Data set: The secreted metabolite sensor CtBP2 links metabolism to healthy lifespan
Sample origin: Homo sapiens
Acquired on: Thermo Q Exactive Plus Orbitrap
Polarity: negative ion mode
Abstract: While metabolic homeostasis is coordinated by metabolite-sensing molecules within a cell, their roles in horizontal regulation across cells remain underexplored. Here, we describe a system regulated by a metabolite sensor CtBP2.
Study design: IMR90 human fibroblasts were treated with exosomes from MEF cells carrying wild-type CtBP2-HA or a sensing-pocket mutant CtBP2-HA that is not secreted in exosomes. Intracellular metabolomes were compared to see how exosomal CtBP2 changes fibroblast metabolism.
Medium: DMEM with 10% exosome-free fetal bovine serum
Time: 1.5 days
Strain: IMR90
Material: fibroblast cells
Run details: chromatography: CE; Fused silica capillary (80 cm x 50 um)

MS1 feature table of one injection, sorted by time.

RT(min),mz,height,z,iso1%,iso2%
3.70,325.133,1.5e4,-,-,-
3.70,269.092,1.0e4,-,-,-
3.70,156.078,9.5e3,-,-,-
3.71,271.081,2.2e5,1,7,2
3.71,369.058,6.7e4,1,6,-
3.71,467.035,4.7e4,-,-,-
3.71,641.146,3.9e4,-,-,-
3.71,739.122,1.4e4,-,-,-
3.71,293.063,1.1e4,-,-,-
3.71,132.086,7.5e3,-,-,-
3.71,255.107,5.3e3,-,-,-
3.71,391.040,5.1e3,-,-,-
3.72,565.011,2.6e4,1,8,-
3.74,229.059,7.8e3,-,-,-
3.75,176.936,3.3e4,-,-,-
3.75,304.188,1.2e4,-,-,-
3.75,342.143,1.1e4,-,-,-
3.75,230.151,8.2e3,-,-,-
3.75,440.120,6.1e3,-,-,-
3.76,108.996,3.3e4,-,-,-
3.77,76.970,1.4e4,-,-,-
3.77,236.902,9.8e3,-,-,-
3.77,314.905,8.5e3,-,-,-
3.77,512.822,1.2e4,-,-,-
3.77,334.879,1.0e4,-,-,-
3.77,432.856,6.4e3,-,-,-
3.77,254.913,5.7e3,-,-,-
3.79,98.974,7.1e3,-,-,-
3.80,201.135,7.2e3,-,-,-
3.80,684.830,6.1e3,-,-,-
3.80,696.030,5.7e3,-,-,-
3.83,176.936,3.5e4,-,-,-
3.83,166.066,6.4e3,-,-,-
3.84,108.996,3.5e4,-,-,-
3.84,76.970,1.6e4,-,-,-
3.86,512.822,2.0e4,1,8,-
3.86,75.561,1.9e4,-,-,-
3.86,586.854,1.4e4,-,-,-
3.87,176.936,3.2e4,-,-,-
3.87,158.925,1.2e4,-,-,-
3.87,432.856,9.5e3,-,-,-
3.87,608.835,6.3e3,-,-,-
3.87,196.950,5.0e3,-,-,-
3.89,414.845,5.9e3,-,-,-
3.94,334.223,6.4e4,1,21,-
3.94,176.936,3.2e4,-,-,-
3.94,237.099,5.9e3,-,-,-
3.94,274.202,5.9e3,-,-,-
3.95,174.947,3.8e4,-,-,-
3.95,108.996,3.4e4,-,-,-
3.95,76.970,1.5e4,-,-,-
3.99,610.799,2.2e4,1,7,-
4.01,76.970,1.6e4,-,-,-
4.02,421.123,2.0e5,1,14,-
4.02,519.099,7.3e4,1,13,3
4.02,617.076,4.1e4,-,-,-
4.02,715.052,2.9e4,1,12,-
4.02,813.030,1.2e4,-,-,-
4.02,443.104,6.4e3,-,-,-
4.07,610.799,2.2e4,-,-,-
4.07,608.835,5.7e3,-,-,-
4.09,683.267,9.5e3,1,29,-
4.09,543.364,6.6e3,-,-,-
4.10,98.974,7.4e3,-,-,-
4.11,176.936,3.6e4,-,-,-
4.11,108.996,3.5e4,-,-,-
4.12,174.947,3.8e4,-,-,-
4.12,180.088,3.5e4,-,-,-
4.12,120.066,2.7e4,-,-,-
4.12,707.927,8.0e3,-,-,-
4.13,555.993,6.8e3,-,-,-
4.14,108.996,3.4e4,-,-,-
4.15,583.175,1.9e5,1,20,4
4.15,681.152,6.4e4,1,21,-
4.15,779.129,3.8e4,1,24,8
4.15,877.107,2.0e4,1,16,-
4.15,975.084,5.7e3,-,-,-
4.16,307.151,5.4e3,-,-,-
4.18,75.561,1.9e4,-,-,-
4.18,80.963,5.3e3,-,-,-
4.19,94.981,4.4e4,-,-,-
4.19,108.996,3.2e4,-,-,-
4.19,254.913,6.7e3,-,-,-
4.22,432.856,1.0e4,-,-,-
4.23,76.970,1.8e4,-,-,-
4.26,434.239,4.8e4,1,21,-
4.26,472.195,6.2e3,-,-,-
4.28,325.184,9.1e3,-,-,-
4.28,108.996,3.5e4,-,-,-
4.29,412.882,9.2e3,-,-,-
4.31,527.209,2.4e4,-,-,-
4.31,467.188,2.3e4,1,19,-
4.31,565.165,2.1e4,-,-,-
4.31,663.141,7.5e3,-,-,-
4.31,761.119,5.1e3,-,-,-
4.32,390.900,6.9e4,-,-,-
4.32,75.561,1.9e4,-,-,-
4.32,334.879,1.6e4,-,-,-
4.32,236.902,1.3e4,-,-,-
4.33,352.890,7.4e3,-,-,-
4.34,174.947,3.9e4,-,-,-
4.35,610.799,3.0e4,-,-,-
4.35,76.970,1.9e4,-,-,-
4.35,586.854,1.8e4,-,-,-
4.35,98.974,6.8e3,-,-,-
4.35,684.830,4.9e3,-,-,-
4.36,108.996,2.7e4,-,-,-
4.36,221.024,7.4e3,-,-,-
4.37,510.859,7.8e3,-,-,-
4.37,414.845,7.4e3,-,-,-
4.39,194.946,2.4e5,1,0,-
4.39,292.923,1.3e5,-,-,-
4.39,176.936,3.8e4,-,-,-
4.39,108.996,3.6e4,-,-,-
4.39,216.135,1.9e4,-,-,-
4.40,244.141,6.5e3,-,-,-
4.40,608.836,6.2e3,-,-,-
4.41,488.877,3.3e4,-,-,-
4.41,216.928,1.4e4,-,-,-
4.45,512.822,2.3e4,-,-,-
4.45,339.199,5.2e3,-,-,-
4.46,380.167,9.8e3,-,-,-
4.47,311.168,9.1e3,-,-,-
4.49,76.970,1.5e4,-,-,-
4.49,394.183,9.8e3,-,-,-
4.49,492.159,4.9e3,-,-,-
4.50,134.047,7.9e4,1,5,-
4.50,356.103,6.3e4,1,14,4
4.50,394.059,3.7e4,1,10,-
4.50,593.083,3.3e4,1,17,-
4.50,397.130,2.7e4,1,15,-
4.50,691.060,1.6e4,1,23,-
4.50,296.082,1.6e4,1,10,-
4.50,789.037,1.3e4,1,21,-
4.50,887.015,1.0e4,-,-,-
4.50,495.106,1.0e4,-,-,-
4.50,457.150,6.1e3,-,-,-
4.50,107.036,5.0e3,-,-,-
4.51,556.235,1.9e4,1,24,-
4.51,98.974,7.3e3,-,-,-
4.51,283.098,5.5e3,-,-,-
4.52,244.166,1.0e4,-,-,-
4.52,654.212,6.4e3,-,-,-
4.53,108.996,3.5e4,-,-,-
4.53,258.182,1.8e4,1,13,-
4.53,356.159,5.5e3,-,-,-
4.53,286.188,1.7e4,1,14,-
4.53,272.173,7.5e3,-,-,-
4.53,216.135,5.0e3,-,-,-
4.60,598.282,5.5e3,-,-,-
4.60,584.266,5.2e3,-,-,-
4.61,94.981,4.2e4,-,-,-
4.61,176.936,3.7e4,-,-,-
4.61,108.996,3.3e4,-,-,-
4.61,178.972,6.2e3,-,-,-
4.61,608.835,5.4e3,-,-,-
4.62,255.233,2.5e4,-,-,-
4.62,283.264,1.6e4,1,21,-
4.64,101.024,5.3e4,-,-,-
4.66,85.029,2.9e4,-,-,-
4.66,71.013,2.9e4,-,-,-
4.66,114.056,6.3e4,-,-,-
4.66,89.024,5.4e4,-,-,-
4.66,71.910,3.6e4,-,-,-
4.66,96.986,2.5e4,-,-,-
4.66,71.012,1.8e4,-,-,-
4.66,525.202,1.7e4,-,-,-
4.67,89.023,1.5e4,-,-,-
4.68,71.013,5.0e4,-,-,-
4.69,355.088,1.7e5,-,-,-
4.69,331.124,8.6e4,-,-,-
4.69,71.910,8.3e4,-,-,-
4.70,149.009,2.5e5,-,-,-
4.70,271.103,2.3e5,-,-,-
4.70,343.124,2.0e5,1,11,-
4.70,357.104,1.8e5,-,-,-
4.70,345.140,1.6e5,-,-,-
4.70,71.014,1.3e5,-,-,-
4.70,313.077,1.1e5,-,-,-
4.70,97.029,1.0e5,-,-,-
4.70,221.067,9.6e4,-,-,-
4.70,311.062,7.4e4,-,-,-
4.70,311.098,6.6e4,-,-,-
4.70,325.077,6.0e4,-,-,-
4.70,309.083,5.9e4,-,-,-
4.70,333.046,5.6e4,-,-,-
4.71,195.051,1.9e5,-,-,-
4.71,341.109,1.5e5,-,-,-
4.71,89.024,1.4e5,-,-,-
4.71,325.114,1.2e5,-,-,-
4.71,267.072,9.2e4,-,-,-
4.71,403.109,5.2e4,-,-,-
4.71,393.067,4.5e4,-,-,-
4.71,371.119,3.9e4,-,-,-
4.71,293.088,3.5e4,-,-,-
4.71,429.125,3.0e4,-,-,-
4.72,449.151,3.0e4,-,-,-
4.72,505.177,2.3e4,-,-,-
4.72,255.072,2.6e5,1,9,-
4.72,287.098,1.9e5,-,-,-
4.72,407.140,9.5e4,-,-,-
4.72,375.114,9.2e4,-,-,-
4.72,405.125,8.9e4,-,-,-
4.72,317.109,8.9e4,-,-,-
4.72,389.130,7.2e4,-,-,-
4.72,347.119,5.7e4,-,-,-
4.72,303.093,5.3e4,-,-,-
4.72,419.140,4.1e4,-,-,-
4.72,417.125,3.8e4,-,-,-
4.72,447.135,3.2e4,-,-,-
4.73,312.166,2.7e5,-,-,-
4.73,134.993,2.6e5,-,-,-
4.73,256.104,2.1e5,-,-,-
4.73,270.119,2.0e5,-,-,-
4.73,423.172,2.0e5,-,-,-
4.73,130.087,1.9e5,-,-,-
4.73,239.077,1.7e5,-,-,-
4.73,269.088,1.6e5,-,-,-
4.73,299.062,1.4e5,-,-,-
4.73,273.083,1.1e5,-,-,-
4.73,315.093,1.0e5,-,-,-
4.73,299.098,9.6e4,-,-,-
4.73,373.098,8.3e4,-,-,-
4.73,343.088,8.0e4,-,-,-
4.73,393.161,6.2e4,-,-,-
4.73,192.999,6.1e4,-,-,-
4.73,391.145,6.1e4,-,-,-
4.73,205.072,3.2e4,-,-,-
4.74,161.009,2.8e5,-,-,-
4.74,193.035,2.3e5,-,-,-
4.74,219.014,1.6e5,-,-,-
4.74,189.004,1.5e5,-,-,-
4.74,177.004,1.3e5,-,-,-
4.74,249.025,1.3e5,-,-,-
4.74,261.025,1.2e5,-,-,-
4.74,207.015,1.2e5,-,-,-
4.74,204.999,1.1e5,-,-,-
4.74,247.009,9.8e4,-,-,-
4.74,235.009,8.8e4,-,-,-
4.74,307.031,8.0e4,-,-,-
4.74,289.020,8.0e4,-,-,-
4.74,293.015,7.7e4,-,-,-
4.74,335.025,7.5e4,-,-,-
4.74,263.004,7.0e4,-,-,-
4.74,323.025,7.0e4,-,-,-
4.74,295.030,6.7e4,-,-,-
4.74,347.025,6.3e4,-,-,-
4.74,367.052,5.7e4,-,-,-
4.74,223.009,5.6e4,-,-,-
4.74,371.083,5.4e4,-,-,-
4.74,275.004,5.3e4,-,-,-
4.74,278.999,5.2e4,-,-,-
4.74,251.004,5.1e4,-,-,-
4.74,309.010,4.7e4,-,-,-
4.74,220.994,4.7e4,-,-,-
4.74,431.104,3.9e4,-,-,-
4.74,353.036,3.9e4,-,-,-
4.74,290.999,3.6e4,-,-,-
4.74,333.010,3.5e4,-,-,-
4.74,282.083,3.3e4,-,-,-
4.74,397.062,3.2e4,-,-,-
4.74,483.135,2.5e4,-,-,-
4.74,310.078,2.4e4,-,-,-
4.75,143.035,2.9e5,-,-,-
4.75,115.004,2.9e5,-,-,-
4.75,191.020,2.9e5,-,-,-
4.75,147.030,2.7e5,-,-,-
4.75,131.035,2.5e5,-,-,-
4.75,85.029,2.5e5,-,-,-
4.75,99.009,2.4e5,-,-,-
4.75,157.014,2.4e5,-,-,-
4.75,141.019,2.3e5,-,-,-
4.75,173.009,2.2e5,-,-,-
4.75,89.024,1.9e5,-,-,-
4.75,203.020,1.8e5,-,-,-
4.75,233.030,1.8e5,-,-,-
4.75,127.040,1.8e5,-,-,-
4.75,125.024,1.7e5,-,-,-
4.75,205.035,1.7e5,-,-,-
4.75,187.025,1.7e5,-,-,-
4.75,189.040,1.6e5,-,-,-
4.75,71.014,1.6e5,-,-,-
4.75,217.035,1.6e5,-,-,-
4.75,155.035,1.6e5,-,-,-
4.75,97.029,1.6e5,-,-,-
4.75,221.030,1.6e5,-,-,-
4.75,111.009,1.4e5,-,-,-
4.75,245.030,1.4e5,-,-,-
4.75,202.941,1.3e5,-,-,-
4.75,263.041,1.3e5,-,-,-
4.75,275.041,1.3e5,-,-,-
4.75,115.999,1.3e5,-,-,-
4.75,73.029,1.3e5,-,-,-
4.75,247.046,1.3e5,-,-,-
4.75,219.051,1.3e5,-,-,-
4.75,235.046,1.3e5,-,-,-
4.75,201.040,1.3e5,-,-,-
4.75,130.014,1.3e5,-,-,-
4.75,171.030,1.2e5,-,-,-
4.75,99.045,1.2e5,-,-,-
4.75,215.020,1.2e5,-,-,-
4.75,114.020,1.2e5,-,-,-
4.75,229.035,1.2e5,-,-,-
4.75,231.051,1.2e5,-,-,-
4.75,139.040,1.2e5,-,-,-
4.75,132.030,1.1e5,-,-,-
4.75,231.015,1.1e5,-,-,-
4.75,305.051,1.1e5,-,-,-
4.75,153.019,1.1e5,-,-,-
4.75,118.015,1.1e5,-,-,-
4.75,112.004,1.1e5,-,-,-
4.75,259.046,1.1e5,-,-,-
4.75,273.062,1.0e5,-,-,-
4.75,265.056,1.0e5,-,-,-
4.75,291.036,1.0e5,-,-,-
4.75,307.067,1.0e5,-,-,-
4.75,144.030,1.0e5,-,-,-
4.75,319.030,1.0e5,-,-,-
4.75,109.029,1.0e5,-,-,-
4.75,102.020,1.0e5,-,-,-
4.75,188.020,1.0e5,-,-,-
4.75,277.020,1.0e5,-,-,-
4.75,335.062,1.0e5,-,-,-
4.75,160.025,1.0e5,-,-,-
4.75,111.045,1.0e5,-,-,-
4.75,83.014,1.0e5,-,-,-
4.75,293.051,1.0e5,-,-,-
4.75,289.056,9.8e4,-,-,-
4.75,213.040,9.8e4,-,-,-
4.75,199.025,9.8e4,-,-,-
4.75,183.030,9.8e4,-,-,-
4.75,142.014,9.8e4,-,-,-
4.75,243.051,9.7e4,-,-,-
4.75,169.014,9.6e4,-,-,-
4.75,277.056,9.6e4,-,-,-
4.75,173.045,9.6e4,-,-,-
4.75,303.072,9.4e4,-,-,-
4.75,72.009,9.4e4,-,-,-
4.75,202.036,9.4e4,-,-,-
4.75,215.056,9.3e4,-,-,-
4.75,279.036,9.3e4,-,-,-
4.75,303.036,9.2e4,-,-,-
4.75,167.035,9.2e4,-,-,-
4.75,291.072,9.1e4,-,-,-
4.75,98.025,9.1e4,-,-,-
4.75,172.025,9.1e4,-,-,-
4.75,261.061,9.0e4,-,-,-
4.75,176.020,9.0e4,-,-,-
4.75,137.024,8.8e4,-,-,-
4.75,351.057,8.7e4,-,-,-
4.75,273.025,8.6e4,-,-,-
4.75,218.030,8.5e4,-,-,-
4.75,185.045,8.4e4,-,-,-
4.75,190.036,8.4e4,-,-,-
4.75,185.009,8.4e4,-,-,-
4.75,317.051,8.3e4,-,-,-
4.75,301.056,8.3e4,-,-,-
4.75,204.015,8.3e4,-,-,-
4.75,203.056,8.1e4,-,-,-
4.75,349.041,8.1e4,-,-,-
4.75,158.009,8.1e4,-,-,-
4.75,157.050,7.9e4,-,-,-
4.75,126.020,7.7e4,-,-,-
4.75,186.041,7.5e4,-,-,-
4.75,174.041,7.5e4,-,-,-
4.75,287.041,7.3e4,-,-,-
4.75,206.030,7.3e4,-,-,-
4.75,230.030,7.3e4,-,-,-
4.75,333.046,7.2e4,-,-,-
4.75,234.025,7.2e4,-,-,-
4.75,156.030,7.2e4,-,-,-
4.75,321.046,7.1e4,-,-,-
4.75,158.046,7.1e4,-,-,-
4.75,245.067,7.0e4,-,-,-
4.75,169.051,7.0e4,-,-,-
4.75,151.040,6.7e4,-,-,-
4.75,347.062,6.7e4,-,-,-
4.75,260.041,6.7e4,-,-,-
4.75,244.046,6.7e4,-,-,-
4.75,353.072,6.1e4,-,-,-
4.75,377.072,6.1e4,-,-,-
4.75,197.045,6.0e4,-,-,-
4.75,86.025,6.0e4,-,-,-
4.75,363.057,5.9e4,-,-,-
4.75,361.041,5.9e4,-,-,-
4.75,337.041,5.9e4,-,-,-
4.75,379.052,5.8e4,-,-,-
4.75,116.035,5.8e4,-,-,-
4.75,276.036,5.8e4,-,-,-
4.75,248.041,5.7e4,-,-,-
4.75,204.051,5.7e4,-,-,-
4.75,315.036,5.6e4,-,-,-
4.75,290.052,5.5e4,-,-,-
4.75,365.072,5.5e4,-,-,-
4.75,365.036,5.5e4,-,-,-
4.75,345.046,5.5e4,-,-,-
4.75,349.077,5.4e4,-,-,-
4.75,187.061,5.4e4,-,-,-
4.75,361.078,5.3e4,-,-,-
4.75,262.057,5.3e4,-,-,-
